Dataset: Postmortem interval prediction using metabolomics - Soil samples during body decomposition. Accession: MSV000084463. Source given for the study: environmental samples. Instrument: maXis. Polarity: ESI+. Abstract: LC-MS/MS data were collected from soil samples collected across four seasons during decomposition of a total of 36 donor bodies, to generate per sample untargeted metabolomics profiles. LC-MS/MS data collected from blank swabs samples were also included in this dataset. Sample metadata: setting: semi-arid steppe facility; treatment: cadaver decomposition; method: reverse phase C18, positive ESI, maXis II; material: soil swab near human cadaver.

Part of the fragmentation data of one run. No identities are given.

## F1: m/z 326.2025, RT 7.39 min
-----
93.0695[56];
127.0702[24];
133.0865[82];
147.1158[52];
181.1561[58];
190.8872[100];
191.1666[56];
247.2152[60];
308.2505[55]
-----

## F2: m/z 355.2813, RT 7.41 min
-----
95.0817[11];
97.0466[13];
109.0837[13];
129.0682[11];
131.0668[13];
222.0476[16];
281.1324[12];
289.2744[8];
297.2107[7];
310.1090[23];
313.2751[10];
331.3011[100];
333.2780[17];
337.2337[9];
337.2772[9];
337.3432[9]
-----

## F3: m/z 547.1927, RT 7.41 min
-----
208.1393[13];
223.0835[12];
233.0842[9];
249.0941[11];
265.2475[9];
275.1453[9];
303.1060[9];
314.1022[8];
321.2193[10];
337.0183[7];
337.1037[100];
338.0865[17];
341.2254[10];
361.1712[6];
528.3954[17];
528.4435[8];
529.3748[6];
529.4174[9];
530.4364[12];
545.3358[12];
545.3837[19];
545.4154[12]
-----

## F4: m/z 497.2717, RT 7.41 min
-----
95.0489[11];
113.0810[11];
154.0913[11];
179.1283[18];
179.1482[16];
183.1674[20];
184.1767[10];
259.2065[13];
269.1357[11];
277.1715[10];
277.2102[34];
295.2072[30];
295.2307[20];
296.2296[19];
297.2416[14];
353.1579[11];
441.2149[22];
481.3312[10];
494.3907[10];
495.3262[21];
495.3694[13];
497.2681[100]
-----

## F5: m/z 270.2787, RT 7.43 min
-----
97.0629[2];
199.1711[9];
233.2221[4];
251.2192[5];
270.2783[100]
-----

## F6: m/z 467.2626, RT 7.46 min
-----
147.1152[9];
149.0859[10];
159.1129[8];
163.0793[12];
169.0975[13];
185.1328[9];
211.2439[8];
217.1956[9];
229.1182[12];
253.1735[7];
264.2335[10];
270.2050[9];
271.2651[9];
285.1626[10];
313.1950[8];
368.3613[13];
369.3617[8];
446.3640[10];
449.3795[8];
465.3073[9];
465.3759[19];
467.2599[100]
-----

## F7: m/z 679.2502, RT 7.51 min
-----
337.1039[42];
338.1046[10];
365.1347[100];
366.1376[27]
-----

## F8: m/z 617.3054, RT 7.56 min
-----
179.0643[5];
195.0546[3];
245.1441[3];
259.0353[9];
269.1365[20];
270.1333[4];
275.0323[4];
315.0959[10];
331.0802[4];
333.1162[5];
337.1018[4];
343.1628[4];
356.1296[3];
377.2663[3];
389.1743[8];
487.1675[4];
515.2477[5];
523.2363[3];
543.2273[3];
561.2250[4];
615.4276[6];
617.3057[100]
-----

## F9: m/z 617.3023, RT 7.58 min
-----
107.0848[3];
161.1311[3];
167.0706[2];
179.0634[4];
195.0661[3];
251.1189[3];
259.0331[8];
269.1358[18];
275.0255[6];
315.0910[17];
320.1722[2];
333.1074[4];
337.1162[5];
338.1080[3];
389.1667[13];
487.1621[3];
515.2206[2];
543.2215[3];
543.2558[3];
561.2454[5];
615.4091[4];
617.3029[100]
-----

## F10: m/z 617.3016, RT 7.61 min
-----
175.1002[9];
233.0857[10];
291.2195[8];
305.2063[14];
315.1010[20];
317.1283[10];
317.1689[13];
321.2393[13];
331.0361[13];
332.2368[9];
337.0572[13];
337.0961[8];
366.2642[9];
427.3574[13];
502.2589[14];
543.2349[9];
552.3334[10];
597.4601[10];
615.3149[24];
615.4150[22];
615.4966[14];
617.3021[100]
-----

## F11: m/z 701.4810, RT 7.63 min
-----
233.0742[7];
234.0466[2];
237.0524[3];
245.1252[2];
261.0893[2];
265.0607[3];
309.0673[2];
337.0192[2];
337.0573[2];
337.1062[3];
338.1081[4];
365.0996[2];
387.2712[2];
401.2632[2];
465.2733[2];
491.0273[2];
626.3142[2];
697.5283[2];
698.5118[3];
699.4222[4];
699.4725[2];
701.4780[100]
-----

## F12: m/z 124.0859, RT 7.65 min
-----
123.1018[12];
124.0591[16];
124.0832[100];
124.1079[3]
-----

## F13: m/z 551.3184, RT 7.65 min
-----
135.0880[4];
141.0548[4];
151.0740[4];
167.1156[5];
187.1324[4];
194.1025[4];
225.0381[4];
239.1474[4];
285.0076[4];
293.0046[5];
337.0988[7];
338.1189[5];
349.1976[4];
349.2421[5];
371.0290[4];
371.0959[16];
414.2843[4];
477.2216[4];
549.3101[6];
549.3464[6];
549.3743[12];
551.3192[100]
-----

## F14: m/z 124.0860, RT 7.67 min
-----
123.0973[100];
124.0874[50]
-----

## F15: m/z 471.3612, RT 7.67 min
-----
97.0679[15];
97.1051[14];
107.0827[9];
132.1033[11];
155.1425[10];
173.1383[12];
186.1136[14];
199.1478[10];
201.1344[10];
214.1308[10];
233.0866[11];
261.1140[20];
262.1064[21];
284.2641[13];
285.1801[9];
340.2639[9];
423.3068[12];
425.3322[14];
453.3395[23];
469.2285[13];
469.3521[16];
471.3547[100]
-----

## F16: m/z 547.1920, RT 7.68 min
-----
151.0643[7];
229.1293[7];
233.0774[9];
269.0526[7];
309.2269[23];
309.2804[34];
310.2841[7];
310.3133[9];
336.8377[6];
337.1021[100];
338.0580[8];
338.0982[8];
339.0833[12];
349.2169[7];
381.1977[7];
394.3230[6];
411.2403[7];
459.2994[9];
529.3831[9];
544.3644[11];
545.3408[12];
545.3849[17]
-----

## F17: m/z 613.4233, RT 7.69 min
-----
98.9574[7];
111.0844[5];
149.0635[5];
254.1362[7];
272.2224[6];
273.2137[5];
315.1968[5];
325.1959[5];
362.2377[5];
384.1680[6];
395.3646[5];
425.3224[5];
427.3442[6];
442.3439[5];
530.4105[5];
595.5540[6];
610.3028[8];
610.4271[5];
611.2717[6];
611.3659[6];
611.4205[6];
613.4186[100]
-----

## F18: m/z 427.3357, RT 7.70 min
-----
95.0577[10];
130.0504[8];
149.0645[9];
159.1054[13];
175.1053[12];
189.1524[8];
190.1381[12];
199.1403[9];
203.1078[8];
203.1777[10];
211.1443[8];
271.1440[9];
283.2259[14];
367.3304[19];
383.3262[9];
383.3512[8];
388.3272[8];
394.3297[8];
411.3658[14];
425.3012[13];
425.3471[18];
427.3380[100]
-----

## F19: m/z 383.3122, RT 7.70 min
-----
108.0548[11];
109.0901[11];
157.0122[12];
239.2253[7];
285.2547[8];
327.1175[9];
327.2209[12];
338.3450[19];
339.3427[11];
343.1068[8];
344.2278[8];
345.0952[6];
365.3417[7];
366.3537[8];
372.8389[12];
381.0504[8];
381.0992[7];
381.1266[11];
381.2767[17];
381.3048[11];
381.3507[6];
383.3078[100]
-----

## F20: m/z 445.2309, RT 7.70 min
-----
109.0996[10];
135.0691[10];
153.0650[11];
173.1249[10];
175.1097[11];
233.0669[12];
287.1983[18];
315.0176[10];
333.0986[15];
389.1067[15];
425.3334[13];
426.3314[11];
427.2875[11];
427.3579[67];
428.3277[12];
428.3538[16];
429.3758[9];
429.4848[10];
443.2348[11];
443.3007[39];
443.3386[53];
445.2276[100]
-----

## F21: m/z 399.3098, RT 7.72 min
-----
95.0830[22];
97.0433[13];
97.0669[100];
98.1058[17];
111.1065[13];
115.0715[18];
125.0562[44];
129.0964[19];
143.0492[16];
143.0638[20];
219.2043[17];
239.2469[21];
285.2656[14];
299.2499[27];
338.1091[14];
357.2215[18];
364.2975[13];
379.2018[19];
381.3419[23];
397.2756[22];
397.3228[19];
397.3612[22]
-----

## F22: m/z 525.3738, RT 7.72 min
-----
183.0760[4];
211.0978[5];
233.2170[5];
239.1180[4];
239.2484[4];
264.0424[4];
267.1250[7];
268.1215[4];
295.1776[3];
313.2780[5];
329.3078[5];
330.1891[4];
337.1047[5];
368.2531[4];
406.3618[3];
481.2964[3];
485.3535[4];
509.4088[3];
510.2942[4];
523.2599[4];
523.3524[55];
525.3691[100]
-----

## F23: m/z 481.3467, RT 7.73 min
-----
97.1013[5];
135.1160[3];
150.0360[4];
163.1167[4];
180.1051[4];
185.1207[3];
189.1277[4];
227.1240[6];
229.1464[4];
239.2429[5];
253.2529[4];
267.0722[3];
269.1297[4];
271.1300[3];
272.3228[3];
283.2310[3];
283.2910[3];
311.1388[3];
478.3780[3];
479.2571[9];
479.3268[4];
481.3478[100]
-----

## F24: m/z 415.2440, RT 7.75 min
-----
97.0702[8];
109.1028[12];
163.1151[11];
183.1417[10];
185.1223[8];
201.1643[9];
215.1323[13];
243.2034[8];
274.2307[13];
285.1783[9];
287.2717[8];
305.2371[8];
309.2839[11];
371.3081[9];
371.3764[8];
396.3749[8];
397.3231[10];
397.3539[8];
399.2627[8];
413.2792[17];
413.3291[26];
415.2491[100]
-----

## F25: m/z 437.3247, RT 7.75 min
-----
118.0685[8];
139.1146[8];
149.1077[9];
151.1347[12];
179.0708[9];
181.1150[9];
191.1791[8];
207.1307[15];
209.1229[11];
227.1626[15];
229.1366[11];
273.2629[8];
289.1889[8];
289.2235[8];
311.2805[15];
325.1847[10];
381.3444[9];
395.1836[8];
419.3447[9];
435.2592[28];
435.3531[9];
437.3248[100]
-----

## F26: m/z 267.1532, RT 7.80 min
-----
81.0651[91];
165.1264[93];
209.1789[81];
213.0307[55];
249.0919[49];
265.1234[100]
-----

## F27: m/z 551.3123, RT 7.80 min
-----
113.0896[3];
136.0827[3];
158.1391[3];
234.0847[3];
237.1484[4];
297.2023[4];
339.1075[6];
377.1823[4];
449.2676[3];
450.2597[4];
451.2430[5];
451.2719[6];
451.3403[4];
477.2358[7];
479.2684[5];
495.2372[4];
495.2577[4];
532.4064[4];
549.2772[8];
549.3718[9];
549.3976[10];
551.3171[100]
-----

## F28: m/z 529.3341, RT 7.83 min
-----
111.0649[21];
151.0742[22];
189.1011[24];
195.0578[54];
223.0541[16];
227.1076[42];
227.1240[37];
251.0237[23];
251.0526[79];
251.1096[17];
252.0630[34];
253.0608[21];
269.0696[75];
291.1375[16];
313.2366[24];
325.1242[100];
326.0884[21];
337.1199[21];
381.1483[28];
381.1841[46];
509.3841[28];
513.4372[18]
-----

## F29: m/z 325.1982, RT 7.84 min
-----
109.1035[9];
125.0943[6];
127.1110[7];
137.1359[5];
173.1271[5];
195.0846[5];
200.1991[7];
213.1841[4];
243.7274[7];
245.2279[5];
265.2473[14];
283.1130[6];
284.2340[5];
323.0971[5];
325.1951[100]
-----

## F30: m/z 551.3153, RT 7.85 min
-----
179.0816[8];
239.1255[7];
249.1664[7];
251.2384[6];
252.1653[7];
269.2137[6];
291.1758[6];
320.0824[6];
338.0944[5];
451.2697[9];
477.2047[5];
478.2100[6];
485.3877[9];
487.3810[5];
495.1764[6];
495.2506[7];
496.2695[6];
496.2914[5];
544.7386[5];
549.3400[22];
549.3784[34];
551.3209[100]
-----

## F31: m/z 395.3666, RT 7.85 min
-----
89.0412[8];
105.0706[9];
119.0778[11];
124.1219[8];
159.1052[8];
161.1283[13];
173.1339[12];
199.1390[13];
206.1214[8];
207.1994[9];
213.1467[15];
214.1761[9];
231.2170[10];
241.1976[8];
247.2341[8];
255.2087[8];
298.2479[11];
299.2804[13];
337.1072[14];
354.3102[10];
393.3618[8];
395.3642[100]
-----

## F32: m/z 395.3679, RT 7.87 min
-----
81.0680[50];
83.0865[69];
97.1005[58];
105.0649[59];
110.0988[53];
133.0997[48];
137.1346[61];
145.0945[77];
159.1176[97];
161.1396[45];
173.1307[100];
181.1972[49];
187.1474[58];
191.1489[45];
213.1590[74];
221.2010[48];
241.1972[98];
247.2046[51];
255.2124[50];
283.2419[48];
341.2841[45];
379.3215[50]
-----

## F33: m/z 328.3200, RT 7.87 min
-----
309.2855[10];
323.7841[5];
326.2083[7];
328.3159[100]
-----

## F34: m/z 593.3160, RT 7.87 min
-----
109.0667[24];
162.1244[33];
175.1545[23];
213.1677[28];
267.2169[27];
274.1934[26];
275.1947[31];
279.1389[36];
283.1438[26];
293.1972[52];
299.1798[30];
361.1310[27];
397.3427[32];
425.2192[32];
514.7587[32];
537.2421[48];
537.2751[100];
540.2695[24];
591.1839[30];
591.3290[98];
591.3711[46];
591.4476[36]
-----

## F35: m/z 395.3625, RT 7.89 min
-----
93.0689[26];
95.0897[14];
105.0739[12];
111.0476[14];
111.1167[13];
119.0862[20];
123.0939[12];
131.0796[17];
133.0994[22];
145.0994[16];
159.1169[19];
161.1242[13];
173.1342[13];
202.1706[13];
221.2198[12];
228.1708[12];
241.1938[20];
287.2668[11];
297.2594[11];
377.3260[12];
379.3234[14];
395.3651[100]
-----

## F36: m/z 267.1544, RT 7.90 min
-----
111.1187[18];
113.0594[17];
209.1519[17];
248.1495[12];
248.2426[13];
249.1396[14];
267.1521[100]
-----

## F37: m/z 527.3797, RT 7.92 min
-----
105.0733[27];
123.1071[26];
163.0443[33];
167.1522[26];
175.1142[30];
175.1494[75];
187.1483[60];
190.1004[38];
249.1937[28];
259.1210[27];
269.1345[29];
269.2247[38];
329.2225[38];
338.1571[28];
361.2792[26];
407.3217[50];
449.3382[41];
467.2641[25];
467.3488[100];
468.3380[25];
525.3230[27];
527.3759[33]
-----

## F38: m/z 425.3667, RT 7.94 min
-----
97.1025[28];
107.0815[37];
127.1219[28];
175.1486[67];
191.1761[32];
203.1786[43];
229.1956[41];
233.1951[37];
239.1630[33];
241.1985[63];
247.2111[39];
256.1693[32];
257.2154[30];
259.2433[34];
287.1971[41];
293.1107[32];
313.2458[34];
343.3050[53];
407.3633[73];
408.3685[34];
423.2942[35];
425.3718[100]
-----

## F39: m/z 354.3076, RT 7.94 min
-----
99.0583[41];
109.0663[31];
148.0981[31];
209.1866[13];
243.1356[29];
265.2662[16];
273.1791[27];
297.1539[28];
313.2906[28];
331.2981[100];
332.2989[20];
349.2264[34];
350.2946[33];
352.1750[35]
-----

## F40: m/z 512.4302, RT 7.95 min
-----
150.1413[18];
161.1310[22];
163.0727[13];
172.9567[14];
174.1125[30];
188.1483[14];
197.0140[15];
207.1651[15];
225.1185[17];
231.1855[15];
245.1296[16];
275.1935[13];
281.2514[15];
291.1312[18];
299.2624[16];
338.3051[12];
373.2390[14];
393.3677[17];
451.3496[22];
455.3491[13];
497.3883[24];
512.4368[100]
-----

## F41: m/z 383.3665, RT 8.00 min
-----
122.1030[12];
134.1100[9];
135.1215[11];
147.1159[12];
149.1351[8];
164.1491[14];
175.1513[11];
177.1698[14];
179.1060[12];
191.1327[9];
199.1453[8];
219.2056[9];
229.8398[8];
243.1885[9];
271.2415[10];
321.2698[9];
338.1415[9];
340.2003[9];
367.2794[8];
381.1111[15];
381.3487[24];
383.3637[100]
-----

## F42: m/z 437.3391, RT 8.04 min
-----
111.0760[2];
149.0916[2];
162.9848[2];
187.1450[2];
188.1506[2];
213.1235[2];
229.1672[2];
231.1453[2];
268.2196[2];
281.1911[2];
281.2326[2];
300.2010[2];
313.2205[2];
341.2844[2];
356.0809[2];
371.2650[2];
390.2757[1];
393.3146[2];
419.3464[3];
420.3257[2];
421.3666[3];
437.3408[100]
-----

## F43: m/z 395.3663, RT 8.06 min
-----
92.0624[10];
105.0660[17];
111.1245[9];
121.1053[10];
137.1406[10];
145.0972[23];
159.1230[22];
171.1167[14];
173.1250[10];
197.1018[9];
197.1337[11];
199.1529[11];
227.1772[10];
239.2492[9];
241.1920[19];
287.2410[9];
295.2486[18];
311.2265[10];
337.1035[21];
393.3072[22];
393.3536[44];
395.3655[100]
-----

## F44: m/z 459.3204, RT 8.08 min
-----
109.0625[4];
165.0969[5];
189.1693[3];
203.1121[3];
203.1859[3];
231.1496[3];
245.2198[5];
269.2262[3];
271.2585[3];
275.2491[3];
287.1863[3];
301.2130[5];
315.2659[3];
381.3477[3];
411.3663[6];
414.3402[4];
427.3351[3];
439.3500[15];
440.2672[3];
441.3360[5];
457.3640[18];
459.3197[100]
-----

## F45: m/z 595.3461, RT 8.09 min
-----
95.0502[8];
163.0785[9];
165.0910[7];
173.1176[10];
183.0850[8];
206.1108[8];
211.0954[6];
254.2449[6];
263.1844[7];
283.1603[6];
297.2852[6];
312.2971[8];
323.2920[7];
380.3303[7];
383.1674[9];
407.3053[6];
408.3301[8];
430.3714[12];
539.2251[7];
540.2474[7];
593.4388[10];
595.3466[100]
-----

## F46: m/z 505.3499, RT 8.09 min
-----
105.0562[7];
127.1014[9];
157.1040[7];
173.1166[3];
180.9780[11];
187.0742[6];
197.1187[4];
208.1141[5];
226.1607[6];
254.2103[4];
267.1414[4];
273.1918[5];
463.3202[11];
463.3526[7];
465.3600[4];
466.3203[5];
467.3581[7];
481.3607[7];
482.3427[12];
503.3294[7];
503.3611[4];
505.3523[100]
-----

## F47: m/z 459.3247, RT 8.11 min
-----
111.0767[14];
137.0933[10];
164.1178[10];
171.1183[9];
177.1079[12];
185.1367[12];
194.1786[9];
205.1205[10];
227.1721[12];
243.2002[10];
245.2271[12];
249.1859[11];
274.2369[10];
301.2267[14];
411.3433[23];
439.3616[27];
440.3450[24];
441.3733[10];
457.2709[9];
457.3382[38];
457.3761[20];
459.3208[100]
-----

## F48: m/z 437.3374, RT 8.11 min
-----
123.1085[7];
135.1171[9];
195.0795[8];
241.1393[7];
243.0713[8];
253.1686[10];
281.1470[7];
283.1892[7];
297.1814[7];
365.2860[10];
370.3318[7];
377.2775[7];
395.2982[11];
396.2997[7];
417.2983[7];
418.3347[8];
419.2912[19];
421.3623[6];
422.3286[8];
435.1425[7];
435.3400[7];
437.3401[100]
-----

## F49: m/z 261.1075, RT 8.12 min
-----
258.4331[100]
-----

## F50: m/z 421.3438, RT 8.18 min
-----
89.0516[13];
123.1139[15];
152.1108[12];
159.1209[22];
163.0643[15];
179.0821[14];
180.9873[55];
181.9976[12];
215.1333[12];
237.0941[13];
255.1355[12];
278.2457[12];
293.1075[10];
310.8065[17];
325.2553[18];
349.1954[13];
365.1500[14];
366.1470[13];
401.3499[14];
402.3459[16];
419.3575[14];
421.3376[100]
-----

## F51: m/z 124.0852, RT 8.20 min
-----
124.0852[100]
-----

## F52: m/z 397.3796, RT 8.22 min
-----
95.0850[12];
110.1055[6];
112.1163[7];
125.1373[14];
147.1186[10];
151.1201[10];
161.1342[8];
175.1329[7];
177.1584[11];
191.1773[8];
229.1950[7];
230.1991[7];
247.2403[10];
247.2646[8];
257.2217[11];
261.2552[9];
286.2522[8];
287.2740[13];
301.2631[7];
305.1700[7];
395.3097[11];
397.3827[100]
-----

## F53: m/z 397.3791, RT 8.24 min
-----
83.0769[19];
108.0876[15];
109.1040[24];
121.0995[10];
139.1466[19];
147.1170[21];
149.1004[15];
149.1197[11];
161.1293[30];
175.1508[29];
177.1696[11];
189.1426[23];
189.1669[32];
203.1834[12];
229.1915[10];
243.2104[29];
257.2248[13];
258.1527[12];
273.2385[11];
275.2701[10];
323.2382[10];
397.3819[100]
-----

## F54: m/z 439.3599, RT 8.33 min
-----
122.1071[17];
139.0775[17];
141.1703[14];
177.1292[26];
187.1461[16];
189.1308[19];
194.1056[15];
203.1883[22];
205.1608[15];
217.1609[30];
233.1504[21];
257.2274[16];
258.1845[15];
285.2546[17];
301.1822[16];
301.2356[15];
419.3294[14];
421.2752[16];
421.3341[19];
421.3645[31];
422.3610[30];
439.3628[100]
-----

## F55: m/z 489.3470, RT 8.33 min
-----
109.0995[21];
123.1237[26];
148.0935[23];
167.1282[15];
171.1087[17];
175.0330[22];
189.0848[19];
209.0987[34];
229.2357[19];
233.0728[40];
233.1091[100];
234.1152[31];
235.1340[22];
252.0415[21];
303.2342[24];
304.2405[24];
320.1112[19];
401.3517[16];
446.3008[19];
449.3308[21];
487.2719[18];
487.3398[30]
-----

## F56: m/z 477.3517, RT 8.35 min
-----
171.0126[6];
194.1299[8];
201.1441[5];
227.0963[6];
261.2108[6];
282.1588[9];
299.0582[5];
338.1029[4];
346.0654[5];
437.3097[6];
437.3551[9];
441.3657[4];
456.3334[8];
459.4015[3];
475.3898[8];
477.3559[100]
-----

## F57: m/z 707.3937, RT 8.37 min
-----
268.1065[1];
297.0264[2];
337.0612[2];
337.0999[6];
363.0382[1];
365.1219[5];
366.1407[3];
449.2043[3];
475.1858[1];
505.2588[3];
533.2748[1];
534.2373[1];
549.2875[2];
551.2433[1];
577.2602[2];
578.2759[2];
595.2518[2];
633.3182[2];
651.3375[9];
652.3450[5];
705.3921[1];
707.3939[100]
-----

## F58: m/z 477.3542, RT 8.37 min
-----
125.0388[96];
195.1161[85];
219.1388[59];
299.0006[100];
307.2508[94];
328.2507[59];
362.1977[74];
401.3649[67];
403.2940[98];
411.9355[52];
417.3099[57];
417.9888[56];
424.1597[70];
440.3371[57];
443.3162[59];
455.3577[78];
457.3591[50];
460.8961[59];
472.1929[50];
475.3597[65];
475.4834[26]
-----

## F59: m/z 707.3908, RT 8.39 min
-----
109.0661[3];
233.0783[4];
277.1404[3];
296.9803[3];
297.0186[3];
315.0310[5];
337.1067[11];
365.1373[10];
377.1514[3];
483.2238[3];
505.2823[4];
578.2684[4];
579.2869[3];
595.2804[4];
607.3304[3];
613.3563[4];
651.3057[5];
652.3347[3];
653.3366[5];
704.4191[3];
705.4739[4];
707.3943[100]
-----

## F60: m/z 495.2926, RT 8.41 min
-----
99.0470[81];
201.1494[69];
301.1766[100];
312.2536[51];
320.1295[38];
413.3341[64];
417.3353[56];
423.3467[40];
458.3853[61];
477.1910[26];
478.3638[38];
482.5234[26];
492.3768[39];
493.3722[39]
-----

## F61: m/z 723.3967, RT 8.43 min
-----
199.1376[2];
239.1065[2];
337.1596[2];
414.3402[2];
421.2233[2];
425.0842[2];
437.2022[3];
443.0796[3];
465.1825[2];
499.1522[3];
521.2679[3];
537.1862[2];
537.2213[2];
555.2059[9];
556.1913[3];
594.2479[3];
611.2606[6];
667.3198[9];
668.3461[3];
721.3501[5];
721.4233[4];
723.3900[100]
-----

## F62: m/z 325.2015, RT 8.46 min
-----
179.1115[89];
189.1380[100];
195.1699[72];
252.1782[42];
307.2292[63];
309.1919[63];
323.3008[69]
-----

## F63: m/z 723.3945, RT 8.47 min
-----
101.0878[2];
239.1174[3];
409.1361[3];
421.2234[4];
465.2129[7];
499.1385[7];
521.2733[7];
537.1646[4];
537.2076[4];
555.2009[10];
557.4398[2];
563.2440[3];
593.2506[3];
611.2639[4];
612.2637[4];
667.3329[8];
668.3282[6];
720.4874[3];
721.3472[4];
721.3955[3];
721.5198[5];
723.3885[100]
-----
